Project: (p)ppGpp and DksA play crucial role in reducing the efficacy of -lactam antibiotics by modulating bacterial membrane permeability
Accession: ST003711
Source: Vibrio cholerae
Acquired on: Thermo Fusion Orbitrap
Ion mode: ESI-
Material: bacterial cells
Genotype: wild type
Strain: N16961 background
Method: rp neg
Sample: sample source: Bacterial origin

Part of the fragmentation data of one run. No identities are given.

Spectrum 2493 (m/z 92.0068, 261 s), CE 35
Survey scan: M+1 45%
m/z,abundance
54.133,85.35
75.246,92.43
79.801,100.00
81.207,84.67
85.392,93.21

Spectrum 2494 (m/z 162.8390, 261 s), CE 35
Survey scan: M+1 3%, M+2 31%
m/z,abundance
61.988,15.26
102.971,15.42
118.992,14.65
162.839,100.00

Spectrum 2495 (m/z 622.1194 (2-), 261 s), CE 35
m/z,abundance
78.959,40.89
88.040,17.44
111.020,57.18
158.925,26.49
173.555,19.41
323.029,17.82
384.985,23.61
402.995,100.00
413.909,28.00
456.914,46.26
564.588,38.53
565.086,15.64
571.092,23.61
578.128,21.04
578.632,16.50
600.124,97.56
600.624,50.93
622.119,47.90

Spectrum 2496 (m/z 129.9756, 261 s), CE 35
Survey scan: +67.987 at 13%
m/z,abundance
61.988,100.00

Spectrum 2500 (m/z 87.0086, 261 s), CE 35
m/z,abundance
55.370,77.78
57.112,76.95
59.679,79.59
63.333,85.01
67.077,100.00

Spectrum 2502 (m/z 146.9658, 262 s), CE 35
m/z,abundance
61.988,100.00

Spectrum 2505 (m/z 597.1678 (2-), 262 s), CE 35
m/z,abundance
78.959,100.00
96.969,13.13
111.020,19.83
158.925,55.75
176.935,10.71
272.957,27.30
305.017,11.62
323.029,10.76
384.983,19.74
402.995,38.94
403.998,24.05
405.000,11.71
443.199,9.15
597.167,93.08
604.268,14.59
605.270,13.94
789.335,9.57
790.339,13.30

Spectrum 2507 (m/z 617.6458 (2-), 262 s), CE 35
m/z,abundance
56.344,12.16
78.959,29.15
173.535,25.76
173.560,53.47
173.570,21.88
173.579,14.53
208.187,15.75
218.062,13.84
229.798,13.51
258.309,13.95
424.560,15.43
424.977,20.31
579.413,15.91
605.711,12.68
617.645,100.00
709.658,13.87
834.016,14.95
846.291,13.33

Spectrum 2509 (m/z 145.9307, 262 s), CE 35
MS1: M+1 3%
m/z,abundance
61.988,100.00
62.930,32.84
78.041,31.67
79.983,26.46

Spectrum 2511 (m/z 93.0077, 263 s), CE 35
m/z,abundance
51.133,91.02
51.869,78.76
59.980,84.33
73.239,100.00

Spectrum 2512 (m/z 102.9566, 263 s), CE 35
m/z,abundance
50.137,67.82
50.506,69.53
64.202,79.10
81.903,71.68
87.117,68.95
97.993,100.00

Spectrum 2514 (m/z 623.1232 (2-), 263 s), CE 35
m/z,abundance
78.959,79.07
96.225,32.35
100.127,33.52
104.284,31.84
111.020,33.78
114.804,35.36
116.402,33.85
117.866,35.76
151.268,32.52
171.120,33.68
173.543,53.81
220.647,35.65
251.101,33.14
402.996,100.00
578.370,36.31
600.626,56.55
623.122,69.44
701.160,43.04

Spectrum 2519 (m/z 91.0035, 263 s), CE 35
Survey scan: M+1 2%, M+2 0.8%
m/z,abundance
50.910,88.13
57.949,100.00
70.405,84.47
87.536,93.99

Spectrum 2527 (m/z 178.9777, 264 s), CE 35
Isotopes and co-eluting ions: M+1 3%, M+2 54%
m/z,abundance
64.053,11.33
90.998,85.89
134.988,100.00
178.977,14.15

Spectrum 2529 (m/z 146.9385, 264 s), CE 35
m/z,abundance
61.988,100.00

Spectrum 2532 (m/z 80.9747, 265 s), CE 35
m/z,abundance
51.977,80.18
55.328,82.47
57.155,100.00
58.138,71.00
75.175,78.17

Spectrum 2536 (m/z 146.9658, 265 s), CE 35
m/z,abundance
61.988,100.00

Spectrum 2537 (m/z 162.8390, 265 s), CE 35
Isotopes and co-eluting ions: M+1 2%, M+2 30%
m/z,abundance
52.935,12.68
61.988,22.30
66.088,14.25
95.875,13.81
99.948,13.31
118.992,17.83
162.839,100.00

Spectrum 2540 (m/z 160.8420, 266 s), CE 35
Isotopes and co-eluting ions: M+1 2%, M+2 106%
m/z,abundance
94.944,14.27
97.959,13.60
104.986,25.78
160.842,100.00

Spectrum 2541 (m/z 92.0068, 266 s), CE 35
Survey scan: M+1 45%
m/z,abundance
51.116,100.00
53.779,95.65
62.490,88.43
65.842,87.94
70.080,91.11

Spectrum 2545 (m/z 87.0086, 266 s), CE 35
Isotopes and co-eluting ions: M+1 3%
m/z,abundance
73.582,87.01
87.008,100.00

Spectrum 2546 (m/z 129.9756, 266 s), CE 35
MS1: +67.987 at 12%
m/z,abundance
61.988,100.00

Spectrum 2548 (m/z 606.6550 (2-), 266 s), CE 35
m/z,abundance
78.959,49.17
96.969,11.73
109.973,7.49
111.020,15.39
158.925,30.93
173.555,13.77
213.181,6.62
272.957,20.97
305.017,8.42
312.949,9.89
384.983,16.76
402.994,37.70
424.976,12.65
606.654,100.00
625.245,10.58
810.311,10.13
811.316,10.87
956.192,6.84

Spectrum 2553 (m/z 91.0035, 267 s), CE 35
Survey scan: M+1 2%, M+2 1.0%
m/z,abundance
57.360,81.64
79.586,97.12
84.426,100.00

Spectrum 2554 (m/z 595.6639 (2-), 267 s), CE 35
m/z,abundance
78.959,38.65
96.969,6.98
111.020,10.14
158.925,23.97
176.936,4.19
207.077,3.10
272.957,13.59
305.018,6.10
323.029,8.90
384.984,11.99
402.995,25.20
442.194,11.38
586.658,6.46
587.157,3.15
595.663,100.00
603.263,11.51
788.332,9.88
789.331,3.82

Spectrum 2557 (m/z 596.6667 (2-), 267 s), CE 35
m/z,abundance
78.959,73.43
96.969,12.51
111.020,17.22
158.925,48.24
173.556,11.05
176.936,10.82
272.957,25.15
305.017,15.13
323.028,14.22
384.984,22.09
402.994,41.62
403.999,12.69
442.194,12.43
587.161,7.20
596.666,100.00
603.263,11.70
604.266,12.70
789.335,14.87

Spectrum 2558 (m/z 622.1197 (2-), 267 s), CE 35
m/z,abundance
55.154,21.17
76.070,20.25
78.959,34.18
111.020,39.53
112.719,25.54
158.925,30.44
169.602,22.12
173.523,32.76
173.533,43.41
173.568,38.40
194.072,21.29
402.995,53.86
456.914,76.22
564.586,30.27
600.124,100.00
600.624,36.06
622.121,27.15
963.275,21.13

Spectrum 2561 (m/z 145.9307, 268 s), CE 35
m/z,abundance
61.988,100.00
63.971,27.88
96.091,26.66
97.872,25.95

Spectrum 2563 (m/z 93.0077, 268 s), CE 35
m/z,abundance
52.692,86.87
60.136,100.00
67.984,98.83
73.699,95.70

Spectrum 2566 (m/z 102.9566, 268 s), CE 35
m/z,abundance
61.668,84.52
66.098,77.39
70.122,72.17
79.923,100.00
82.256,73.73
98.858,78.22

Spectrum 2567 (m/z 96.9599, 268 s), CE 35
m/z,abundance
59.995,6.21
72.973,6.59
78.959,100.00
79.957,60.30
96.960,99.80

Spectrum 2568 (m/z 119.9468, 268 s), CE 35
m/z,abundance
56.189,9.68
60.065,12.28
61.988,100.00
71.276,8.53
88.760,10.03

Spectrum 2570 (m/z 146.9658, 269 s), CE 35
m/z,abundance
61.988,100.00

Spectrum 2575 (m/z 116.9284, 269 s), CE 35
m/z,abundance
73.029,19.90
77.084,3.90
99.926,100.00
116.928,78.37

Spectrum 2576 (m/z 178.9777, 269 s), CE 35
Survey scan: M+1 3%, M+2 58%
m/z,abundance
60.956,9.58
90.998,100.00
110.131,9.37
134.988,67.04

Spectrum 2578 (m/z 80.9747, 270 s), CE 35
m/z,abundance
51.110,94.24
51.653,98.44
53.840,92.68
55.504,100.00
63.884,93.60
69.164,99.17

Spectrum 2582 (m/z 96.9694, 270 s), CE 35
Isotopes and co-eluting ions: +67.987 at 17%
m/z,abundance
51.956,6.10
78.959,100.00
79.957,51.07

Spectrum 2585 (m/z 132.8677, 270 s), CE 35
m/z,abundance
87.008,40.45
89.117,24.29
103.069,23.30
110.053,25.02
132.867,100.00

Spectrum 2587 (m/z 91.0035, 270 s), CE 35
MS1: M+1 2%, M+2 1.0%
m/z,abundance
51.223,100.00
51.579,95.13
53.536,91.85
61.972,92.22

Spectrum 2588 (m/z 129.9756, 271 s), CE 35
m/z,abundance
61.988,100.00

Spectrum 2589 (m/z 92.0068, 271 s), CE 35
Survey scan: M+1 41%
m/z,abundance
58.787,88.38
61.788,89.21
73.111,95.36
74.147,96.68
76.585,90.28
76.749,100.00
77.224,81.59
84.735,93.46
85.414,89.94

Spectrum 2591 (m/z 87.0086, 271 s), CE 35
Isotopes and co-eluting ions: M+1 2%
m/z,abundance
54.375,77.78
55.365,72.95
58.574,79.39
66.880,77.88
70.769,89.94
87.008,100.00

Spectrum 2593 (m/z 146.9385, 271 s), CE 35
m/z,abundance
61.988,100.00

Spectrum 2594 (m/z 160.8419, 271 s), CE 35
m/z,abundance
88.916,17.93
104.986,28.32
138.037,20.54
145.117,19.37
160.842,100.00

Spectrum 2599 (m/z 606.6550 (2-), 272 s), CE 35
m/z,abundance
53.619,10.43
70.322,11.08
78.959,69.19
80.463,12.05
96.969,10.99
111.020,20.01
158.925,17.99
173.556,18.57
272.956,16.66
298.678,10.60
302.703,12.14
384.983,13.01
402.995,40.48
462.735,11.50
561.125,30.91
606.654,100.00
625.248,13.33
810.307,15.94

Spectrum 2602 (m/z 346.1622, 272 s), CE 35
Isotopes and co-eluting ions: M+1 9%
m/z,abundance
70.993,62.45
76.023,69.29
82.029,91.70
103.063,78.03
115.075,85.55
149.986,78.52
150.007,95.02
150.015,71.19
284.126,100.00

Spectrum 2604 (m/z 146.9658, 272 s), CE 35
m/z,abundance
61.988,100.00

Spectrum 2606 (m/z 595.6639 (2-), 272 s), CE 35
m/z,abundance
78.959,36.47
96.969,6.77
111.020,8.35
128.035,2.78
158.925,23.75
176.935,3.53
272.957,13.07
305.018,3.99
323.029,6.99
384.984,10.17
402.995,24.80
442.194,9.44
586.657,4.07
587.156,3.08
595.663,100.00
603.263,10.63
788.332,8.71
789.336,4.19

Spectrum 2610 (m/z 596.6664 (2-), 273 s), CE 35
m/z,abundance
78.959,96.34
96.969,18.81
111.020,26.94
158.925,57.28
173.543,10.48
272.957,33.42
305.018,14.23
323.029,13.28
384.985,23.68
402.995,46.89
403.999,13.34
442.195,16.11
443.198,10.74
587.659,11.76
596.666,100.00
603.263,14.96
604.267,13.68
789.333,19.20

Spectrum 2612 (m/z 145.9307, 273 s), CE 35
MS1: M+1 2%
m/z,abundance
51.238,25.46
59.033,24.56
61.142,23.25
61.514,24.65
61.988,100.00
84.454,25.95
114.662,27.27
120.253,33.03
128.237,25.54
128.479,27.98
134.794,26.73

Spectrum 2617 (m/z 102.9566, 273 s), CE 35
m/z,abundance
50.473,93.03
53.668,71.93
59.014,100.00
83.642,91.18
86.208,75.90
99.274,79.57

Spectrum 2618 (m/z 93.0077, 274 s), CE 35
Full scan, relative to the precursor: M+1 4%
m/z,abundance
50.508,76.17
63.587,100.00
71.167,93.60
79.565,80.47

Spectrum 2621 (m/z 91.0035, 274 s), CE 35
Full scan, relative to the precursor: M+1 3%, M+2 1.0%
m/z,abundance
50.301,74.95
50.499,100.00
53.424,89.60
62.143,93.85
76.044,70.12
78.511,92.38

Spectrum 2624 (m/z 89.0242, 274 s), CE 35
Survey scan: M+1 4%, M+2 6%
m/z,abundance
54.011,11.24
55.992,12.11
56.070,9.91
62.957,9.59
89.024,100.00

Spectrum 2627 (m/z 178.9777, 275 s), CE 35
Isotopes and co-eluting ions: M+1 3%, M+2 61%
m/z,abundance
90.998,100.00
94.993,14.36
97.136,9.83
134.988,70.80
157.007,11.43
167.075,11.02
178.978,10.72

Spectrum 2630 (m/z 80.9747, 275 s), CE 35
m/z,abundance
50.986,81.10
55.343,93.36
60.638,100.00
61.432,90.04
63.994,85.74
78.156,96.73
78.773,96.00

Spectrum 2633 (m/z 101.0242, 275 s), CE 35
m/z,abundance
67.498,93.21
74.605,85.84
80.187,100.00
94.507,88.82

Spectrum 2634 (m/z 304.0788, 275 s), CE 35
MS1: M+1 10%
m/z,abundance
61.988,100.00
62.018,4.79
62.900,4.67
101.859,4.80
101.941,34.45
102.878,5.23
145.930,44.36
171.842,5.94

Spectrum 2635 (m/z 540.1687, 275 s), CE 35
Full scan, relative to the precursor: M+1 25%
m/z,abundance
50.932,19.65
61.988,23.22
69.897,20.84
74.019,20.48
96.123,20.29
118.964,22.60
138.893,21.85
144.181,21.61
274.281,21.34
296.891,19.30
353.267,21.80
366.045,20.91
477.172,100.00
491.481,21.57

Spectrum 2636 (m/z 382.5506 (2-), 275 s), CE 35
m/z,abundance
58.104,10.94
72.204,11.77
78.959,100.00
90.002,10.89
96.969,15.27
100.733,11.39
104.702,11.55
123.334,11.75
134.047,50.88
141.855,12.22
149.976,12.27
149.990,14.70
150.005,12.79
158.925,24.50
197.318,12.52
218.476,10.88
261.729,11.15
292.410,12.27

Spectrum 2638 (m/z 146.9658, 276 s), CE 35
m/z,abundance
61.988,100.00

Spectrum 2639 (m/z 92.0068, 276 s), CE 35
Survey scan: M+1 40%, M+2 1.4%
m/z,abundance
59.591,85.69
77.318,100.00
80.367,87.50
81.154,87.01

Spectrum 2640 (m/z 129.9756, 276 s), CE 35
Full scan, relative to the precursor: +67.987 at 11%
m/z,abundance
61.988,100.00

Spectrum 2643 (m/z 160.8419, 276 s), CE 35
m/z,abundance
79.921,11.35
83.152,12.08
103.237,11.17
104.986,11.22
160.842,100.00

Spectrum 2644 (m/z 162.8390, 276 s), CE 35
m/z,abundance
61.988,20.13
92.951,15.92
94.007,18.36
118.992,19.70
129.847,15.14
162.839,100.00

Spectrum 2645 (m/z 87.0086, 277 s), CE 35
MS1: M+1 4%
m/z,abundance
51.591,85.84
57.043,100.00
65.220,98.44
67.481,89.60

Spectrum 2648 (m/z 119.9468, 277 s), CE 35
m/z,abundance
56.044,8.18
61.988,100.00
70.995,10.04
90.991,9.66

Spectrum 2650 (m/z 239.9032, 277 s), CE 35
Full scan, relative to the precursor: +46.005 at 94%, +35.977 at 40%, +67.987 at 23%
m/z,abundance
54.055,95.90
102.903,97.22
130.039,98.00
147.937,100.00

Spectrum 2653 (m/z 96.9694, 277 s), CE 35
m/z,abundance
57.243,8.19
64.173,9.08
68.712,6.93
76.291,7.30
78.959,100.00
79.321,7.31
79.957,65.95

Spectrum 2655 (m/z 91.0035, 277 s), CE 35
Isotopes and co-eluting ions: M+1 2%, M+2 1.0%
m/z,abundance
51.679,97.12
53.471,81.35
54.836,91.41
57.111,78.86
61.214,81.10
67.958,88.92
72.816,84.18
75.274,98.14
84.002,100.00
85.625,82.23

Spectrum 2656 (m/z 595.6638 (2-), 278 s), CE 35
m/z,abundance
78.959,30.25
96.969,4.99
111.020,10.33
158.925,20.41
176.935,3.21
207.078,3.07
272.957,14.28
305.017,7.07
323.028,6.40
384.984,11.79
402.995,25.85
403.999,3.70
442.194,8.81
586.657,3.39
595.663,100.00
603.261,10.45
604.267,2.92
788.333,9.02

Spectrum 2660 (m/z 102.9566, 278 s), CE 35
m/z,abundance
56.046,100.00
57.034,95.75
62.040,87.74
67.935,93.41
87.002,84.86
89.096,85.69

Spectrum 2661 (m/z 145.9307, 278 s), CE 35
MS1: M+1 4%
m/z,abundance
58.749,52.83
61.988,100.00
70.151,48.36
74.461,46.07
82.786,56.93
90.416,45.95
116.857,44.63

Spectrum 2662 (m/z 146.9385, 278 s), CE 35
m/z,abundance
61.988,100.00
